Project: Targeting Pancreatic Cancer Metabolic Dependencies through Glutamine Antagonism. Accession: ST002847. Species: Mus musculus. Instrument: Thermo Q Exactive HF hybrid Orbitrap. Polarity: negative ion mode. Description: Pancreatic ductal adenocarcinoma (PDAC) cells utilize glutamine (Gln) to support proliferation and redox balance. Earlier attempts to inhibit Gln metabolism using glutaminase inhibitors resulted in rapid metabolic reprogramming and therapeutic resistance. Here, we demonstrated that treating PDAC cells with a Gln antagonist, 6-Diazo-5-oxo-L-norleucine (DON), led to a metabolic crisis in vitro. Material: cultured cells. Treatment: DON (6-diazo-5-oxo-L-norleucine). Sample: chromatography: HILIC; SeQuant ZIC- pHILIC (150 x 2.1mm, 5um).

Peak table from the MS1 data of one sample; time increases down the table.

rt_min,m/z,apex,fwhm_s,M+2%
12.27,488.103,3.1e4,10,-
12.27,305.981,2.9e4,15,-
12.30,136.862,4.5e4,12,-
12.30,96.986,3.4e4,6,-
12.30,111.007,3.1e4,42,-
12.30,450.171,2.8e4,15,-
12.30,122.005,2.8e4,6,-
12.32,132.001,1.1e5,9,-
12.32,212.962,8.0e4,10,-
12.32,248.983,5.5e4,10,-
12.32,269.088,4.8e4,11,-
12.32,166.092,2.9e4,97,-
12.32,169.098,2.7e4,34,-
12.34,161.045,1.2e5,20,-
12.34,326.960,5.6e4,9,-
12.34,360.140,3.3e4,15,-
12.34,196.866,3.2e4,31,-
12.36,134.046,1.1e5,20,-
12.36,154.947,6.6e4,10,-
12.36,163.073,5.5e4,33,-
12.36,122.002,3.7e4,11,-
12.36,91.005,3.4e4,21,-
12.38,217.082,1.9e5,11,-
12.38,247.093,1.5e5,11,-
12.38,270.967,1.3e5,12,-
12.38,94.996,7.6e4,5,-
12.38,306.989,6.8e4,14,-
12.38,313.142,6.1e4,8,-
12.38,228.947,4.7e4,10,-
12.38,163.073,3.9e4,12,-
12.38,114.900,2.9e4,18,-
12.40,185.056,4.9e4,11,-
12.40,384.965,3.2e4,14,-
12.40,115.003,2.8e4,8,-
12.40,231.015,2.8e4,12,-
12.42,291.083,1.9e5,10,-
12.42,181.013,1.1e5,12,-
12.42,485.057,4.5e4,11,-
12.42,553.046,4.1e4,8,-
12.42,478.982,3.0e4,11,-
